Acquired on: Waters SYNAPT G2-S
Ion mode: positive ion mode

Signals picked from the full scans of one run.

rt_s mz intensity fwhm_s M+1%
869 1191.795 7.7e3 11 -
869 953.169 7.4e3 18 234
869 1191.375 7.3e3 20 111
869 1021.181 7.3e3 15 196
869 893.660 7.1e3 18 165
869 1100.346 6.9e3 15 -
869 1100.269 6.9e3 22 -
869 1099.734 6.5e3 15 -
869 893.591 6.5e3 20 -
869 892.783 5.9e3 15 -
869 841.739 5.8e3 20 -
869 892.721 5.7e3 15 -
869 1191.292 5.4e3 15 189
869 894.412 5.3e3 22 -
869 840.209 5.2e3 20 -
869 1021.896 4.9e3 18 -
869 1021.967 4.8e3 17 -
869 840.269 4.5e3 18 -
869 892.846 4.4e3 17 -
869 721.569 4.0e3 34 -
869 1021.109 3.8e3 15 -
869 793.865 3.8e3 11 -
869 892.968 3.6e3 22 -
869 895.717 3.6e3 22 -
869 893.166 3.5e3 20 -
869 1191.204 3.2e3 13 327
869 952.502 3.1e3 15 -
869 840.620 2.7e3 20 -
869 954.035 2.1e3 13 -
871 98.961 5.7e4 11 -
871 139.987 3.2e4 11 -
871 100.956 2.1e4 11 -
871 953.703 1.3e4 18 -
871 1021.250 9.0e3 15 104
871 794.585 8.2e3 20 114
871 840.325 6.8e3 17 -
871 894.346 5.5e3 18 -
871 793.639 4.3e3 17 85
871 840.559 3.6e3 18 -
871 843.092 3.6e3 15 -
871 840.090 3.2e3 22 -
871 895.904 2.8e3 17 -
871 841.481 2.8e3 24 -
871 699.391 2.6e3 13 -
871 955.103 2.4e3 13 -
875 841.385 1.5e4 20 -
875 841.148 5.3e3 20 -
875 793.753 5.3e3 17 -
875 840.443 5.2e3 18 -
875 795.086 5.0e3 15 -
875 793.700 4.7e3 17 -
875 752.029 4.5e3 15 -
875 752.764 3.9e3 13 -
875 752.083 3.9e3 15 -
875 894.470 3.6e3 22 69
875 841.855 3.3e3 27 -
875 793.473 3.0e3 18 150
875 892.913 2.9e3 15 -
875 795.590 2.3e3 18 -
875 839.270 2.2e3 17 -
877 841.560 1.3e4 17 -
877 841.326 1.3e4 17 24
877 841.267 1.3e4 22 -
877 841.621 1.2e4 20 -
877 794.753 1.1e4 20 -
877 794.698 1.0e4 15 -
877 794.808 9.8e3 22 -
877 841.205 8.7e3 20 -
877 753.134 7.7e3 15 -
877 841.682 7.5e3 21 -
877 752.978 7.3e3 11 -
877 894.282 7.1e3 25 -
877 752.872 5.6e3 20 -
877 793.585 5.3e3 18 87
877 795.029 5.3e3 17 -
877 794.527 4.9e3 20 151
877 840.497 4.9e3 22 -
877 892.901 4.7e3 20 -
877 751.978 4.5e3 22 -
877 753.028 3.9e3 23 -
877 892.595 3.6e3 17 -
877 794.473 3.6e3 9 -
877 895.531 3.3e3 20 -
877 893.033 3.2e3 24 -
877 892.662 3.0e3 22 -
877 794.032 2.8e3 20 -
877 952.162 2.7e3 15 -
877 752.708 2.7e3 14 -
877 894.400 2.6e3 22 85
879 513.237 1.0e4 27 24
879 794.639 8.3e3 20 -
879 841.212 7.4e3 20 -
879 752.927 6.7e3 17 -
879 753.080 6.5e3 17 -
879 841.676 5.6e3 22 -
879 752.817 4.1e3 17 -
879 841.796 3.8e3 22 -
879 415.260 3.6e3 12 -
879 795.140 2.5e3 22 -
886 953.575 2.0e3 9 -
